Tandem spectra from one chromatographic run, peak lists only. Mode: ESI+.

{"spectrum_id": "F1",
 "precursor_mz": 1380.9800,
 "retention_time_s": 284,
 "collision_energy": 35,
 "msms": [[520.0186, 100], [1346.2053, 72]]}

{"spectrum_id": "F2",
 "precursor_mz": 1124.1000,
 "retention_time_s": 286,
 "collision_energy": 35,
 "msms": [[366.7622, 100], [608.7194, 59]]}

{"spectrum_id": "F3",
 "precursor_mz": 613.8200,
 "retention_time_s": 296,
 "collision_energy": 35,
 "msms": [[245.0868, 100]]}

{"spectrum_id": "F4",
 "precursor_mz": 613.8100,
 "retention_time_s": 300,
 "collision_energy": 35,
 "msms": [[379.9263, 100], [492.1581, 89]]}

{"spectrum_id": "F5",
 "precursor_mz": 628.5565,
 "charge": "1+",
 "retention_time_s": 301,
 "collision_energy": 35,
 "msms": [[327.3127, 7], [355.3143, 80], [383.4270, 56], [523.5616, 100]]}

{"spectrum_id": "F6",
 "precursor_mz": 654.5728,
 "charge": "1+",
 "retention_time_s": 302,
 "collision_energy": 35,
 "msms": [[355.2816, 94], [381.4052, 19], [383.3731, 19], [409.3384, 53], [521.5781, 7], [549.5455, 100], [637.4947, 16]]}

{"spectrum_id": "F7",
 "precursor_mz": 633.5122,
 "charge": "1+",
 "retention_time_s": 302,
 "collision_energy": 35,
 "msms": [[349.3901, 4], [355.3572, 13], [377.4113, 33], [383.3883, 16], [405.3753, 38], [523.4574, 69], [545.4772, 100]]}

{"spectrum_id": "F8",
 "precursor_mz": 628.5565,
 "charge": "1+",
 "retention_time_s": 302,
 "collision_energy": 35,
 "msms": [[327.3843, 6], [355.3450, 85], [356.3389, 6], [383.3846, 54], [384.3142, 4], [523.5327, 100], [524.6132, 11]]}

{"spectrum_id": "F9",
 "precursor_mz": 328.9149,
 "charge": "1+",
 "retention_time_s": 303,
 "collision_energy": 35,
 "msms": [[250.8792, 6], [253.0031, 10], [287.8239, 100], [305.7239, 6], [308.1806, 23], [310.7900, 10], [317.3019, 8]]}

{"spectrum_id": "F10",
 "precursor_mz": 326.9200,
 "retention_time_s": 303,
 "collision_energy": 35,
 "msms": [[126.9608, 5], [133.0567, 5], [154.8084, 5], [183.0830, 15], [201.1557, 5], [213.1404, 9], [214.0640, 16], [215.0695, 33], [228.2292, 12], [241.1570, 17], [250.9691, 100], [267.3030, 5], [269.7113, 60], [285.9131, 47], [303.8503, 25], [305.8697, 12], [308.7621, 21], [310.1084, 16], [314.8298, 34], [318.0657, 18]]}

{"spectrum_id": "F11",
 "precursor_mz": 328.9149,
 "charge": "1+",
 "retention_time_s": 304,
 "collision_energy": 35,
 "msms": [[168.1013, 5], [242.9295, 23], [250.0998, 17], [253.1622, 5], [258.9451, 5], [280.0599, 27], [285.2657, 24], [288.7766, 99], [302.0142, 56], [309.3572, 100], [309.9608, 30], [312.2563, 5], [318.1796, 6], [320.3817, 28]]}

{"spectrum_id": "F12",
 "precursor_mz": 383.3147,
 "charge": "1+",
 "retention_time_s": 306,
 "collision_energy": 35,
 "msms": [[109.0871, 6], [123.0509, 21], [137.1088, 14], [151.0077, 12], [155.0052, 13], [165.0124, 5], [189.7899, 7], [193.1345, 5], [197.1736, 21], [211.0605, 16], [221.0271, 9], [239.2095, 100], [296.1467, 7], [324.2944, 5], [337.0845, 5], [341.8521, 64], [342.8685, 5], [360.0438, 25], [365.0555, 6], [366.2741, 10]]}

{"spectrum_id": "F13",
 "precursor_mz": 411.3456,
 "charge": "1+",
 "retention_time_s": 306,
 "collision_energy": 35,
 "msms": [[123.1049, 15], [158.8558, 24], [165.1323, 15], [183.1291, 97], [239.1213, 41], [266.3101, 6], [283.7635, 37], [285.2727, 9], [320.6647, 16], [336.8649, 15], [369.7892, 100], [370.8104, 10], [390.0786, 31], [393.2039, 83], [393.8199, 19]]}

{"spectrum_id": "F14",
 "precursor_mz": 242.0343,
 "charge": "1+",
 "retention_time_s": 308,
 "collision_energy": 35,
 "msms": [[200.8762, 100], [213.9437, 6]]}

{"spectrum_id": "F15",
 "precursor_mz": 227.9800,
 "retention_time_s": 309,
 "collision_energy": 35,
 "msms": [[186.9291, 100], [200.1667, 6], [210.1781, 9], [211.0360, 5]]}

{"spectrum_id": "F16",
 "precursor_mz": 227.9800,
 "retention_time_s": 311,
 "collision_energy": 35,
 "msms": [[186.9380, 100], [210.0014, 7]]}

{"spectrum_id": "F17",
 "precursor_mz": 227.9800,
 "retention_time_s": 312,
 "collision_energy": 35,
 "msms": [[186.8969, 100], [210.0509, 5]]}

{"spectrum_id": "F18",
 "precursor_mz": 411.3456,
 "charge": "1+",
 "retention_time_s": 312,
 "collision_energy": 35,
 "msms": [[123.1607, 40], [127.0640, 18], [211.1486, 34], [312.1725, 38], [313.1858, 25], [322.2640, 81], [337.3107, 9], [339.3376, 16], [345.4146, 12], [364.9972, 19], [367.3108, 15], [370.0947, 100], [370.8076, 32], [379.7986, 10], [391.2224, 8], [392.1198, 56]]}

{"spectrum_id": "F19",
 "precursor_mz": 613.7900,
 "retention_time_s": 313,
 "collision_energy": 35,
 "msms": [[342.3130, 32], [447.7722, 100], [468.4803, 32], [469.3746, 77], [523.7054, 64], [525.8557, 20], [526.4958, 35], [538.4193, 99], [552.8012, 68], [567.3293, 72], [569.7234, 74], [577.6884, 84]]}

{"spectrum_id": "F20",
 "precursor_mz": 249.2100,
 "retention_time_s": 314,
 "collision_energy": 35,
 "msms": [[114.9489, 33], [116.8919, 9], [159.0219, 10], [172.9332, 100], [175.1948, 11], [193.2241, 4], [203.0179, 22], [208.9282, 11], [220.7891, 22], [231.0249, 28], [237.0261, 6]]}

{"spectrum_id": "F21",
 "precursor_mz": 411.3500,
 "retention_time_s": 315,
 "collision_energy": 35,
 "msms": [[137.0819, 69], [239.1403, 16], [244.2776, 49], [266.9858, 21], [304.0007, 62], [320.8319, 71], [323.1160, 26], [324.1173, 37], [353.3050, 42], [369.7868, 87], [370.9202, 100]]}

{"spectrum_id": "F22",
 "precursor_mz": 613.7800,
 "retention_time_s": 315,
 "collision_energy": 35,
 "msms": [[344.2482, 28], [532.1172, 24], [541.6187, 73], [570.1447, 41], [590.7087, 34], [595.3464, 100]]}

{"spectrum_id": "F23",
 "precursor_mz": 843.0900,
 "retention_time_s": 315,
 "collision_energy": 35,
 "msms": [[356.0468, 31], [630.8491, 100]]}

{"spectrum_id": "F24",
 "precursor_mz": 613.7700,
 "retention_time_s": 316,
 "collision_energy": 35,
 "msms": [[523.8253, 16], [534.8146, 39], [535.8723, 20], [540.6703, 49], [555.0741, 28], [556.1500, 100], [567.4059, 45], [568.7440, 9], [571.6602, 88], [575.4056, 16], [596.5980, 24], [601.0466, 41], [609.7962, 37]]}

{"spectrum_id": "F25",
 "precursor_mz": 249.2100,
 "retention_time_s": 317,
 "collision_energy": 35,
 "msms": [[101.0301, 6], [114.8671, 33], [116.9807, 6], [158.9338, 13], [173.0590, 100], [174.9713, 10], [192.9902, 13], [203.0713, 17], [204.8473, 6], [208.0702, 8], [220.8543, 9], [231.0363, 30]]}

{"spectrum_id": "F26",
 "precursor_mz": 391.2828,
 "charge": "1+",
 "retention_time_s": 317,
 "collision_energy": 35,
 "msms": [[148.9716, 100], [149.9961, 39], [166.9406, 64], [167.8754, 12], [279.0371, 49], [279.8962, 53], [301.7784, 16], [303.0200, 19], [332.7554, 11], [347.7319, 9], [350.7677, 41], [351.4059, 8], [355.6892, 9], [375.0255, 53], [383.1771, 89]]}

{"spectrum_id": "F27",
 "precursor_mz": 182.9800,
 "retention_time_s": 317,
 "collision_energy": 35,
 "msms": [[141.8518, 100]]}

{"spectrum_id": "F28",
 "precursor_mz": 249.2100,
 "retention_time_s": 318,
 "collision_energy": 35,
 "msms": [[114.8569, 24], [158.9088, 8], [172.9293, 100], [174.9815, 5], [203.0986, 15], [221.1756, 6], [231.0255, 15]]}

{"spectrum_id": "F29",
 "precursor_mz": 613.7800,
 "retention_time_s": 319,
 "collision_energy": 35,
 "msms": [[431.0520, 37], [497.1849, 38], [559.2446, 84], [567.6950, 57], [576.8044, 38], [586.1667, 100], [591.7724, 44]]}

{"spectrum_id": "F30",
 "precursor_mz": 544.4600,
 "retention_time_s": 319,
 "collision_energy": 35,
 "msms": [[243.1204, 8], [271.2651, 30], [299.2945, 71], [355.4023, 41], [409.3405, 6], [410.1219, 5], [411.4047, 31], [439.4628, 100], [465.8327, 8], [498.8734, 4], [502.9935, 8], [507.1868, 10], [530.8223, 11]]}

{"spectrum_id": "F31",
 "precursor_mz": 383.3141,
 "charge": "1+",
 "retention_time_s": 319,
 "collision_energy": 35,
 "msms": [[126.9225, 18], [137.0801, 48], [147.0938, 8], [161.1461, 13], [163.1348, 12], [169.2019, 11], [193.0717, 23], [234.9754, 29], [239.0564, 100], [271.1764, 7], [276.9353, 8], [293.3030, 18], [294.9673, 40], [296.2305, 28], [310.9062, 19], [337.8066, 39], [339.8661, 53], [341.7958, 87], [343.0964, 28], [362.2028, 35], [362.8165, 41], [365.4280, 59]]}

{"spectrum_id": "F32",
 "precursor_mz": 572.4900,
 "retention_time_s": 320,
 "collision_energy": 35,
 "msms": [[299.2945, 78], [327.3998, 49], [328.2378, 50], [329.2153, 58], [383.7159, 56], [399.2113, 65], [410.2156, 41], [439.6694, 100], [450.1367, 25], [502.1589, 29]]}

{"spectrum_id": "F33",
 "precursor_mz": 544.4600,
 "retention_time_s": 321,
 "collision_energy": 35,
 "msms": [[271.1953, 40], [299.2482, 30], [327.1906, 15], [411.2213, 6], [411.8660, 11], [439.4337, 100], [485.1396, 8], [497.6896, 29], [507.8342, 9]]}

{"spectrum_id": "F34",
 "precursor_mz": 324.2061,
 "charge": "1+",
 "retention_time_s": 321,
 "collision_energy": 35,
 "msms": [[268.2477, 29], [269.1736, 100], [307.1210, 5]]}

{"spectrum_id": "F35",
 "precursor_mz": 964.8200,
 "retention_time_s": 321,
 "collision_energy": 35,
 "msms": [[568.0085, 100], [884.6548, 83], [937.5502, 43]]}

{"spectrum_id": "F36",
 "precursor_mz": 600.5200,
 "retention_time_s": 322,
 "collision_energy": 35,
 "msms": [[327.3654, 35], [355.3356, 29], [383.3743, 39], [385.4267, 18], [411.3901, 34], [429.1329, 14], [439.4578, 19], [467.2650, 28], [484.5239, 6], [494.8279, 21], [495.5436, 100], [502.4429, 5], [514.4863, 7], [528.8143, 11], [549.8069, 37], [558.7624, 57], [563.9825, 4], [565.4649, 24], [572.5511, 75], [580.7428, 16], [582.6871, 4]]}

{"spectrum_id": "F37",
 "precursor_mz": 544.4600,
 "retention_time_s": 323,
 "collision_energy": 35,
 "msms": [[244.2694, 19], [271.1793, 48], [278.0818, 10], [299.2364, 50], [327.3561, 76], [355.2526, 100], [373.3054, 14], [383.0726, 47], [411.4786, 79], [497.8475, 11], [502.5461, 11], [503.8055, 14], [509.3594, 31], [513.0930, 58], [527.4078, 9]]}

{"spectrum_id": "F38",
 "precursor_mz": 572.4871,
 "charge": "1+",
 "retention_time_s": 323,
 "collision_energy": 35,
 "msms": [[271.3144, 30], [272.1035, 29], [299.2191, 100], [355.3516, 34], [383.2296, 21], [410.4374, 33], [438.2126, 21], [479.4111, 36], [494.8102, 55], [512.9640, 8], [524.6697, 6], [525.7579, 6], [530.3694, 50], [531.7542, 19], [535.1211, 7], [551.4141, 16], [553.6820, 16]]}

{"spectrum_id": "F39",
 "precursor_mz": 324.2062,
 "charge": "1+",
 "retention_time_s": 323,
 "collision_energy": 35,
 "msms": [[268.1356, 25], [269.1949, 100]]}

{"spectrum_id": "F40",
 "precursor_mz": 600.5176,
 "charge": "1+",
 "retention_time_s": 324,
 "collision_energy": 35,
 "msms": [[327.2924, 95], [383.2881, 62], [398.1130, 25], [410.4601, 12], [413.2084, 8], [495.5137, 100], [529.1133, 11], [558.8528, 21], [563.9686, 28]]}

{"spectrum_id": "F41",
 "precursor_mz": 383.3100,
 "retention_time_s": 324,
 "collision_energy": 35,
 "msms": [[111.1053, 15], [123.1483, 10], [126.8345, 26], [139.1561, 9], [211.2436, 29], [239.1243, 26], [245.0486, 8], [270.9474, 9], [281.3080, 19], [338.1363, 9], [340.6814, 57], [341.8766, 52], [347.0593, 44], [355.9792, 49], [365.1510, 100]]}

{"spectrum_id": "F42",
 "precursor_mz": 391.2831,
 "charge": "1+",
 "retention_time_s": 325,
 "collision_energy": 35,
 "msms": [[149.0027, 100], [149.9262, 42], [166.8109, 55], [167.9626, 41], [191.1413, 12], [259.7697, 12], [279.0536, 10], [280.0015, 79], [302.9084, 15], [314.9304, 32], [333.0894, 11], [335.8152, 8], [345.9115, 35], [350.6870, 44], [373.1855, 7], [375.2874, 5]]}

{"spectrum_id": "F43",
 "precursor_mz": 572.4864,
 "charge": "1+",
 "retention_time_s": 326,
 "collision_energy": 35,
 "msms": [[327.3624, 53], [355.4032, 22], [383.3210, 26], [411.0935, 10], [439.3109, 8], [439.9508, 4], [467.4637, 100], [482.9233, 14], [498.0291, 11], [531.3565, 10], [533.9058, 12], [543.4576, 7], [548.4420, 6], [563.9516, 12]]}

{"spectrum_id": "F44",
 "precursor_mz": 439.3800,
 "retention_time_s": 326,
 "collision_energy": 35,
 "msms": [[151.1193, 14], [155.0576, 67], [183.0361, 44], [210.7817, 22], [221.1871, 17], [319.2094, 34], [336.8517, 13], [366.7086, 100], [382.7212, 24], [394.0109, 13], [398.0319, 91], [398.7533, 18], [402.8587, 19], [415.8494, 40], [420.7042, 55]]}

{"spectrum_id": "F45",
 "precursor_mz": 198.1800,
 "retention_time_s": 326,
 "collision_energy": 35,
 "msms": [[68.9014, 29], [81.0796, 13], [83.0218, 41], [96.8606, 67], [100.0504, 14], [107.1271, 24], [109.1184, 10], [110.9216, 38], [114.1401, 4], [120.9096, 42], [153.1385, 13], [157.0129, 100], [162.9849, 18], [170.9914, 13], [179.9086, 34], [181.1412, 33], [189.0618, 26]]}

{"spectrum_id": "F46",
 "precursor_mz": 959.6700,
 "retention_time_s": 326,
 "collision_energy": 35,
 "msms": [[252.0035, 35], [753.2311, 100]]}

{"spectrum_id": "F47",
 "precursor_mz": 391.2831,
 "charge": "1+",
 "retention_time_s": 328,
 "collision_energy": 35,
 "msms": [[120.9389, 10], [122.1148, 12], [148.9321, 100], [149.9710, 8], [159.8701, 5], [166.8699, 14], [167.8367, 21], [279.7202, 82], [345.9925, 11], [350.8224, 10], [361.4393, 4], [374.2049, 43], [375.1059, 18], [376.8565, 9]]}

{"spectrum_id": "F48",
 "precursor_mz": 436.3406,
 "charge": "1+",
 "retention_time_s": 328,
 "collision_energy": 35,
 "msms": [[159.8019, 14], [391.0046, 100], [395.2940, 6], [418.2565, 9]]}

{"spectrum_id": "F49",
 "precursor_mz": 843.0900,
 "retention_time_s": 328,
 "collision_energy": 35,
 "msms": [[315.0950, 57], [636.4719, 25], [687.9276, 54], [722.7227, 44], [777.5025, 100], [797.0106, 68], [798.2998, 15]]}

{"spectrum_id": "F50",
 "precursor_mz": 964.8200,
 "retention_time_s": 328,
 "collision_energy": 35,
 "msms": [[465.0162, 30], [562.7102, 24], [578.3167, 16], [637.8735, 57], [908.7189, 100], [929.1755, 58], [947.5322, 74]]}

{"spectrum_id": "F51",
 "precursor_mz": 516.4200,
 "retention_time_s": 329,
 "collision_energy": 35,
 "msms": [[271.2490, 12], [299.2801, 46], [383.2581, 20], [411.4732, 100], [426.6525, 5], [439.6530, 13], [452.9216, 15], [474.9404, 4], [488.2190, 8], [497.8701, 17], [498.8730, 4]]}

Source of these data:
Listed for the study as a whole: food metagenome, blank sample
Mass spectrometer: LTQ-FT (Thermo Fisher Scientific)
Sample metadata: organism: food metagenome; food: Cheeses (processed)
Project: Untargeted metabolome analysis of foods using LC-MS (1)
